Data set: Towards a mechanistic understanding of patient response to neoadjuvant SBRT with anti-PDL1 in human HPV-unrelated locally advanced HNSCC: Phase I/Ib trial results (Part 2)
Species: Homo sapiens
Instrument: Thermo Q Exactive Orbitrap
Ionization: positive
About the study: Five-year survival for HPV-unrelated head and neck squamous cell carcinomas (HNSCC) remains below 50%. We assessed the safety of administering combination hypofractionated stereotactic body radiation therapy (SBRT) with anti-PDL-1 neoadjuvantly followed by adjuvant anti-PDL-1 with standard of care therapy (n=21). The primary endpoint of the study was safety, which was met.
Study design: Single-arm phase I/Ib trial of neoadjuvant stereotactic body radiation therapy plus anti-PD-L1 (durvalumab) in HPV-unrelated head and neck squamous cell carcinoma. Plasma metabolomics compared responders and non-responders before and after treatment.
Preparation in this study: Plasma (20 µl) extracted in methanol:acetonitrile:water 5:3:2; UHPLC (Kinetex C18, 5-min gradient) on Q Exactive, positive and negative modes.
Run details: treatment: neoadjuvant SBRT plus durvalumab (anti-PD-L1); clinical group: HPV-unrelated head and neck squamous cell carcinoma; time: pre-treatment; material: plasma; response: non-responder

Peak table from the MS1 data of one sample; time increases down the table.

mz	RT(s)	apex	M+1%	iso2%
251.929	35	1.7e5	-	-
198.010	35	1.6e5	-	-
284.986	35	1.6e5	-	-
136.062	35	1.6e5	-	-
91.527	35	1.5e5	-	-
249.945	35	1.5e5	-	-
443.879	35	1.4e5	-	-
489.853	35	1.4e5	-	-
276.954	35	1.2e5	-	-
231.971	35	1.2e5	-	-
244.085	35	1.2e5	-	-
258.943	35	1.2e5	-	-
275.912	35	1.0e5	-	-
229.937	35	2.8e5	-	-
171.043	35	2.4e5	-	-
136.008	35	2.4e5	-	-
279.924	35	2.3e5	-	-
193.062	35	2.0e5	-	-
244.946	35	1.8e5	-	-
186.027	35	1.8e5	-	-
72.028	35	1.7e5	-	-
302.003	35	1.6e5	-	-
298.966	35	1.6e5	-	-
115.028	35	1.6e5	-	-
147.031	35	1.6e5	-	-
108.067	35	1.3e5	-	-
71.530	35	1.3e5	-	-
148.027	35	1.1e5	-	-
404.872	35	1.0e5	-	-
395.975	35	9.0e4	-	-
184.030	35	2.7e5	-	-
325.952	35	2.5e5	-	-
299.963	35	2.4e5	-	-
159.024	35	2.0e5	-	-
117.990	35	2.0e5	-	-
439.932	35	1.6e5	-	-
106.037	35	1.2e5	-	-
455.909	35	1.1e5	-	-
276.947	35	1.1e5	-	-
231.935	35	1.1e5	-	-
159.017	35	3.2e5	-	-
442.878	35	3.2e5	-	-
254.986	35	3.1e5	-	-
139.527	35	2.7e5	-	-
355.944	35	2.0e5	-	-
170.041	35	1.5e5	-	-
235.952	35	1.5e5	-	-
330.930	35	1.4e5	-	-
300.024	35	1.1e5	-	-
325.019	35	9.7e4	-	-
218.983	36	3.0e5	-	-
101.053	36	2.2e5	-	-
89.545	36	2.0e5	-	-
256.983	36	2.0e5	-	-
68.982	36	1.8e5	-	-
194.059	36	3.9e5	-	-
394.973	36	2.6e5	-	-
105.021	36	1.5e5	-	-
354.948	36	1.4e5	-	-
145.017	36	1.2e5	-	-
146.499	36	3.9e5	-	-
134.991	36	3.7e5	-	-
300.963	36	3.6e5	-	-
312.934	36	3.3e5	-	-
126.983	36	3.1e5	-	-
124.544	36	2.9e5	-	-
93.015	36	2.7e5	-	-
106.029	36	2.6e5	-	-
231.065	36	2.5e5	-	-
243.959	36	2.3e5	-	-
138.511	36	2.3e5	-	-
80.988	36	2.3e5	-	-
588.813	36	2.2e5	-	-
144.992	36	2.0e5	-	-
218.910	36	2.0e5	-	-
142.071	36	1.9e5	-	-
88.953	36	1.8e5	-	-
292.925	36	1.8e5	-	-
70.511	36	1.8e5	-	-
71.011	36	1.7e5	-	-
203.059	36	1.7e5	-	-
158.012	36	1.7e5	-	-
106.539	36	1.6e5	-	-
190.002	36	1.6e5	-	-
92.024	36	1.6e5	-	-
117.022	36	1.4e5	-	-
269.959	36	1.4e5	-	-
341.930	36	1.4e5	-	-
434.903	36	1.4e5	-	-
100.529	36	1.3e5	-	-
188.023	36	1.2e5	-	-
155.505	37	3.9e5	-	-
515.859	37	3.7e5	-	-
157.028	37	3.7e5	-	-
103.532	37	3.6e5	-	-
111.537	37	3.5e5	-	-
453.889	37	3.5e5	-	-
211.478	37	2.9e5	-	-
173.078	37	2.8e5	-	-
526.842	37	2.7e5	-	-
